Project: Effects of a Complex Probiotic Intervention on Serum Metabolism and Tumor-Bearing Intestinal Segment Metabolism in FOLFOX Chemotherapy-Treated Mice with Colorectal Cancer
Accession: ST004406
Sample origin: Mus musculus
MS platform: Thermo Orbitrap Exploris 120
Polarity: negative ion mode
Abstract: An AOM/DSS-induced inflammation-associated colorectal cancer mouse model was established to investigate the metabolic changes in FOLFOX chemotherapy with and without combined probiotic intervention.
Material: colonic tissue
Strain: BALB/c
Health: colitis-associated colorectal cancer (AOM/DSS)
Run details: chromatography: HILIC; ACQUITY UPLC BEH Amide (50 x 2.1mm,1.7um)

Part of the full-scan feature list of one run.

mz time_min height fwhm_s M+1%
635.408 0.21 1.4e6 2 -
566.253 0.22 1.9e6 2 -
208.948 0.22 1.6e6 2 -
183.004 0.22 1.6e6 4 -
377.068 0.22 1.5e6 3 -
563.281 0.22 1.3e6 2 -
249.957 0.22 1.1e6 3 -
417.209 0.23 1.5e6 4 -
507.312 0.23 1.3e6 4 -
349.001 0.23 1.2e6 5 -
353.213 0.23 1.0e6 4 -
509.329 0.23 1.0e6 3 -
549.251 0.23 7.9e5 4 -
307.157 0.23 7.7e5 4 -
230.996 0.23 6.6e5 3 -
323.167 0.24 1.5e6 5 -
519.276 0.24 1.3e6 4 -
353.032 0.24 1.2e6 5 -
441.250 0.24 1.1e6 3 -
410.160 0.24 8.0e5 2 -
183.014 0.24 7.7e5 4 -
250.144 0.24 6.6e5 3 -
495.312 0.24 5.4e5 3 -
188.001 0.25 1.6e6 3 -
155.020 0.27 1.4e6 5 -
261.006 0.27 1.2e6 3 -
249.006 0.27 1.1e6 8 -
276.028 0.27 1.1e6 9 -
417.242 0.27 8.1e5 3 -
483.313 0.28 1.2e6 3 -
254.013 0.28 1.1e6 3 -
235.063 0.28 7.7e5 5 -
411.147 0.29 1.6e6 3 -
397.167 0.29 1.3e6 3 -
82.954 0.30 1.8e6 5 -
687.556 0.30 1.7e6 5 -
269.211 0.31 1.7e6 4 -
606.459 0.31 1.7e6 4 -
297.278 0.31 1.6e6 5 -
612.529 0.32 1.8e6 3 -
415.214 0.32 1.6e6 4 -
1090.838 0.32 7.5e5 3 -
385.234 0.33 1.7e6 4 -
337.235 0.33 1.5e6 11 -
379.224 0.33 9.8e5 4 -
142.025 0.33 6.4e5 10 -
1087.810 0.33 6.4e5 4 -
409.234 0.34 7.1e5 4 -
366.224 0.34 5.4e5 4 -
103.003 0.34 5.1e5 7 -
343.264 0.34 4.6e5 7 -
389.244 0.35 1.9e6 3 -
391.260 0.35 1.7e6 3 -
412.209 0.35 1.4e6 3 -
255.254 0.35 1.2e6 6 -
353.232 0.35 9.0e5 4 -
98.024 0.35 8.6e5 42 -
623.441 0.35 8.1e5 3 -
255.204 0.35 7.4e5 3 -
401.234 0.35 6.4e5 4 -
428.183 0.35 6.1e5 3 -
791.483 0.35 4.3e5 4 -
823.545 0.36 1.9e6 3 -
682.511 0.36 1.6e6 3 -
268.235 0.36 1.4e6 6 -
154.036 0.36 1.3e6 3 -
645.426 0.36 1.3e6 3 -
339.208 0.36 1.3e6 3 -
277.121 0.36 1.2e6 3 -
379.250 0.36 1.2e6 5 -
843.511 0.36 1.1e6 4 -
404.182 0.36 9.5e5 4 -
621.426 0.36 9.5e5 3 -
443.136 0.36 9.0e5 3 -
176.071 0.36 7.9e5 5 -
196.977 0.36 7.7e5 3 -
121.971 0.36 7.2e5 5 -
799.543 0.36 6.5e5 4 -
597.427 0.36 6.3e5 4 -
263.022 0.36 6.1e5 3 -
363.016 0.36 5.9e5 3 -
239.996 0.36 5.4e5 3 -
277.226 0.36 4.1e5 3 -
669.426 0.38 1.5e6 3 51
381.335 0.38 1.4e6 3 -
159.032 0.38 1.1e6 6 -
429.193 0.38 9.9e5 3 -
466.294 0.38 8.2e5 4 -
845.528 0.38 8.0e5 3 -
253.233 0.38 7.4e5 4 -
156.004 0.38 6.6e5 7 -
179.001 0.38 6.5e5 4 -
297.152 0.38 6.4e5 7 -
401.162 0.38 5.3e5 3 -
116.035 0.39 1.6e6 3 -
472.290 0.39 1.6e6 3 -
249.185 0.39 1.3e6 4 -
444.310 0.39 1.3e6 3 -
442.243 0.39 1.2e6 3 -
164.986 0.39 1.2e6 5 -
136.991 0.39 9.9e5 3 -
448.244 0.39 9.5e5 3 -
232.027 0.39 8.8e5 3 -
315.126 0.39 8.5e5 3 -
206.045 0.39 7.5e5 3 -
349.203 0.39 7.4e5 6 -
339.198 0.39 5.9e5 5 -
209.011 0.39 4.1e5 7 -
88.004 0.40 1.9e6 4 -
421.257 0.40 1.6e6 3 -
177.040 0.40 1.5e6 5 -
197.154 0.40 1.4e6 3 -
323.123 0.40 1.2e6 2 -
148.040 0.40 1.1e6 11 -
415.178 0.40 1.0e6 6 -
100.004 0.40 9.2e5 6 -
417.192 0.40 9.2e5 3 -
316.133 0.40 9.2e5 4 -
86.024 0.40 8.1e5 3 -
413.162 0.40 8.1e5 10 -
99.008 0.41 1.8e6 5 -
124.971 0.41 1.5e6 34 -
323.258 0.41 1.3e6 3 -
493.241 0.41 1.2e6 3 -
325.273 0.41 1.0e6 4 -
525.268 0.41 9.1e5 3 -
469.241 0.42 1.7e6 3 -
261.043 0.42 1.3e6 3 -
369.081 0.42 1.3e6 2 -
533.273 0.42 1.2e6 7 -
195.138 0.42 5.4e5 3 -
411.075 0.43 1.7e6 2 -
209.085 0.43 1.7e6 3 -
208.985 0.43 1.7e6 6 -
335.221 0.43 1.6e6 5 -
316.115 0.43 1.6e6 8 33
501.247 0.43 1.5e6 6 -
267.195 0.43 1.4e6 5 21
364.050 0.43 1.3e6 3 -
461.273 0.43 1.3e6 3 -
329.017 0.43 1.2e6 4 -
85.029 0.43 1.2e6 5 -
175.024 0.43 9.5e5 3 -
449.266 0.43 8.4e5 4 -
445.152 0.43 7.0e5 6 -
176.034 0.43 5.5e5 3 -
239.059 0.43 5.4e5 5 -
445.188 0.43 4.4e5 4 -
265.055 0.43 3.9e5 3 -
359.221 0.44 1.4e6 4 -
187.133 0.44 7.8e5 3 -
221.080 0.44 7.2e5 3 -
311.221 0.44 7.2e5 7 -
83.013 0.44 6.4e5 4 -
529.282 0.44 5.9e5 3 -
210.982 0.44 5.4e5 7 -
821.567 0.44 2.7e5 7 -
115.003 0.45 1.8e6 7 -
641.328 0.45 1.4e6 3 -
243.195 0.45 1.3e6 3 -
240.056 0.45 1.2e6 5 23
269.961 0.45 9.9e5 3 -
271.959 0.45 9.9e5 3 -
272.943 0.45 9.1e5 3 -
437.304 0.45 8.8e5 3 -
215.037 0.45 8.7e5 3 -
313.098 0.45 8.7e5 3 -
270.945 0.45 8.3e5 3 -
269.943 0.45 7.8e5 3 -
175.050 0.45 7.5e5 4 -
252.934 0.45 6.3e5 3 -
254.932 0.45 6.1e5 3 -
178.843 0.45 6.0e5 4 -
155.107 0.45 5.9e5 3 -
180.841 0.45 4.8e5 5 -
820.556 0.45 2.3e5 6 -
433.188 0.45 2.0e5 6 -
615.313 0.46 1.1e6 2 -
360.253 0.46 8.7e5 3 -
173.118 0.46 6.3e5 3 -
265.180 0.46 5.6e5 5 -
217.002 0.46 5.5e5 9 -
211.133 0.46 5.4e5 7 -
209.081 0.46 3.9e5 3 -
134.894 0.46 3.8e5 6 -
433.140 0.46 2.8e5 3 -
154.947 0.46 2.6e5 6 -
129.092 0.47 1.7e6 3 -
313.237 0.47 1.3e6 6 20
215.164 0.47 1.2e6 3 -
109.040 0.47 8.8e5 16 -
101.060 0.47 5.7e5 3 -
220.028 0.47 4.4e5 7 -
431.142 0.47 3.7e5 3 -
229.144 0.47 2.9e5 6 -
195.069 0.47 2.6e5 4 -
200.001 0.49 1.2e6 3 -
268.929 0.49 9.1e5 3 -
270.927 0.49 8.3e5 3 -
244.137 0.49 6.9e5 4 -
338.269 0.49 4.9e5 4 -
199.133 0.49 4.2e5 8 -
233.092 0.49 4.1e5 3 -
201.112 0.49 3.1e5 15 -
381.240 0.49 2.3e5 3 -
557.258 0.49 2.0e5 3 -
117.928 0.49 1.8e5 5 -
599.281 0.50 1.9e6 3 29
628.962 0.50 1.8e6 3 16
612.988 0.50 1.4e6 3 -
606.980 0.50 1.4e6 3 -
344.985 0.50 1.2e6 3 -
673.281 0.50 1.2e6 3 -
416.969 0.50 1.2e6 3 -
625.297 0.50 1.2e6 3 30
257.027 0.50 1.1e6 4 -
210.985 0.50 9.5e5 4 -
395.045 0.50 7.1e5 5 -
644.936 0.50 6.7e5 3 -
324.131 0.50 6.2e5 7 40
597.266 0.50 5.9e5 3 -
591.007 0.50 5.8e5 3 -
273.000 0.50 5.5e5 3 -
194.996 0.50 4.7e5 4 -
251.999 0.50 4.5e5 5 -
525.232 0.50 4.3e5 7 -
309.986 0.50 4.0e5 4 -
180.980 0.50 3.9e5 3 -
214.995 0.50 3.7e5 4 -
664.271 0.50 3.3e5 4 -
343.991 0.50 3.3e5 3 -
937.525 0.50 3.2e5 4 -
271.006 0.50 2.9e5 4 -
248.972 0.50 2.9e5 38 -
226.959 0.50 2.8e5 3 -
638.256 0.50 2.6e5 4 -
254.990 0.50 2.4e5 3 -
1160.573 0.50 2.3e5 4 -
210.007 0.50 2.2e5 3 -
196.985 0.50 2.0e5 3 -
1136.576 0.50 2.0e5 3 -
199.022 0.51 1.2e6 5 -
135.029 0.51 9.6e5 5 -
201.996 0.51 7.9e5 5 -
541.227 0.51 7.4e5 4 30
312.253 0.51 6.1e5 5 -
946.562 0.51 5.7e5 5 -
194.990 0.51 5.2e5 4 -
239.016 0.51 4.8e5 3 -
948.577 0.51 4.5e5 5 46
143.991 0.51 4.0e5 7 -
385.000 0.51 3.4e5 3 -
412.195 0.51 3.0e5 5 -
501.947 0.51 3.0e5 3 -
151.006 0.51 2.9e5 4 -
167.001 0.51 2.6e5 3 -
353.017 0.51 2.5e5 3 -
159.965 0.51 2.4e5 4 -
336.253 0.51 2.4e5 4 -
363.019 0.51 2.2e5 3 -
913.527 0.51 2.2e5 3 -
181.011 0.51 2.1e5 5 -
406.115 0.51 1.9e5 4 -
156.990 0.52 1.1e6 9 -
455.315 0.52 8.4e5 6 38
232.027 0.52 7.3e5 7 -
296.007 0.52 6.1e5 3 -
168.102 0.52 4.7e5 3 -
475.199 0.52 4.6e5 5 -
217.970 0.52 2.8e5 4 -
259.027 0.52 2.8e5 3 -
337.037 0.52 2.5e5 3 -
143.034 0.52 2.2e5 5 -
317.123 0.52 2.1e5 5 -
207.050 0.53 1.2e6 5 -
331.117 0.53 9.1e5 3 -
106.041 0.53 7.6e5 12 -
315.253 0.53 7.0e5 5 -
538.081 0.53 6.2e5 3 -
201.025 0.53 5.4e5 10 -
130.087 0.53 3.7e5 38 -
563.266 0.53 3.6e5 3 -
227.128 0.53 3.5e5 11 -
323.105 0.53 2.5e5 3 -
146.024 0.53 2.5e5 35 -
138.019 0.53 2.1e5 5 -
440.227 0.53 2.0e5 3 -
114.056 0.53 1.8e5 10 -
589.194 0.53 1.8e5 3 -
187.133 0.54 9.0e5 5 -
111.947 0.54 6.9e5 40 -
565.282 0.54 6.2e5 4 36
381.030 0.54 5.0e5 5 -
497.165 0.54 3.9e5 3 -
185.117 0.54 3.7e5 10 -
458.220 0.54 3.1e5 10 -
947.566 0.54 3.0e5 5 -
123.975 0.54 2.5e5 13 -
191.038 0.54 2.2e5 5 -
159.102 0.54 1.9e5 5 -
380.045 0.54 1.9e5 4 -
245.028 0.55 1.9e6 2 -
399.183 0.55 1.0e6 4 20
226.995 0.55 9.1e5 5 -
397.167 0.55 7.2e5 3 -
206.012 0.55 7.2e5 3 -
971.565 0.55 5.8e5 10 -
257.077 0.55 3.3e5 3 -
228.993 0.55 3.0e5 3 -
255.087 0.55 3.0e5 3 -
249.076 0.55 2.6e5 3 -
181.017 0.55 2.4e5 3 -
247.118 0.55 2.3e5 5 -
164.035 0.55 2.2e5 5 -
391.178 0.55 1.7e5 4 -
302.062 0.56 9.7e5 3 -
416.228 0.56 8.9e5 3 34
998.593 0.56 8.4e5 4 60
442.243 0.56 6.2e5 3 -
285.035 0.56 5.5e5 3 -
209.031 0.56 4.6e5 3 -
996.578 0.56 4.2e5 4 66
194.048 0.56 3.8e5 5 -
132.074 0.56 3.5e5 18 -
206.996 0.56 3.5e5 3 -
240.087 0.56 3.1e5 8 -
175.097 0.56 3.0e5 7 -
962.538 0.56 2.9e5 7 -
361.164 0.56 2.9e5 5 -
342.263 0.56 2.5e5 5 -
381.263 0.56 1.6e5 5 -
892.579 0.57 1.8e6 5 54
918.592 0.57 1.5e6 3 -
101.024 0.57 1.5e6 6 -
871.574 0.57 1.1e6 3 51
850.594 0.57 1.1e6 3 53
916.577 0.57 7.2e5 3 -
147.011 0.57 7.1e5 7 -
145.086 0.57 5.7e5 5 -
179.071 0.57 4.8e5 5 -
827.553 0.57 4.7e5 4 46
187.097 0.57 3.9e5 8 -
151.039 0.57 3.8e5 6 -
478.282 0.57 2.6e5 20 -
380.251 0.57 2.5e5 8 -
187.060 0.57 2.3e5 5 -
475.264 0.57 2.2e5 17 -
137.010 0.57 2.2e5 37 -
195.077 0.57 2.2e5 3 -
530.323 0.57 1.8e5 11 -
874.593 0.57 1.6e5 3 -
852.609 0.58 1.6e6 3 49
894.617 0.58 7.3e5 3 -
890.589 0.58 7.3e5 3 -
848.578 0.58 7.3e5 4 53
304.077 0.58 5.7e5 4 -
869.564 0.58 5.6e5 3 -
437.199 0.58 3.5e5 4 -
341.083 0.58 2.6e5 5 -
159.066 0.58 2.5e5 5 -
301.158 0.58 2.5e5 5 -
496.245 0.58 2.2e5 7 -
190.017 0.58 2.2e5 4 -
217.107 0.58 1.8e5 5 -
517.299 0.58 1.5e5 7 -
826.596 0.60 1.1e6 5 54
954.566 0.60 1.1e6 4 94
83.058 0.60 1.1e6 4 -
83.281 0.60 9.7e5 4 -
301.103 0.60 9.6e5 3 -
990.614 0.60 8.5e5 3 59
760.526 0.60 8.1e5 4 48
970.562 0.60 8.1e5 11 -
85.837 0.60 7.1e5 4 -
952.551 0.60 6.9e5 4 -
241.143 0.60 5.3e5 6 -
896.636 0.60 4.4e5 3 -
170.996 0.60 4.4e5 5 -
85.948 0.60 4.2e5 3 -
96.512 0.60 4.1e5 3 -
963.569 0.60 3.9e5 5 -
989.602 0.60 3.9e5 3 -
86.061 0.60 3.2e5 3 -
867.548 0.60 3.1e5 3 -
834.538 0.60 2.9e5 3 -
213.112 0.60 2.8e5 5 -
183.102 0.60 2.3e5 9 -
96.624 0.60 2.1e5 3 -
758.510 0.60 2.0e5 3 -
778.571 0.61 1.6e6 4 34
939.569 0.61 1.6e6 5 -
736.526 0.61 1.6e6 4 48
937.553 0.61 1.6e6 5 69
744.494 0.61 1.5e6 4 43
838.556 0.61 1.4e6 4 55
80.391 0.61 1.3e6 3 -
93.398 0.61 1.2e6 4 -
928.552 0.61 1.1e6 4 -
940.560 0.61 1.1e6 6 -
920.525 0.61 8.0e5 4 37
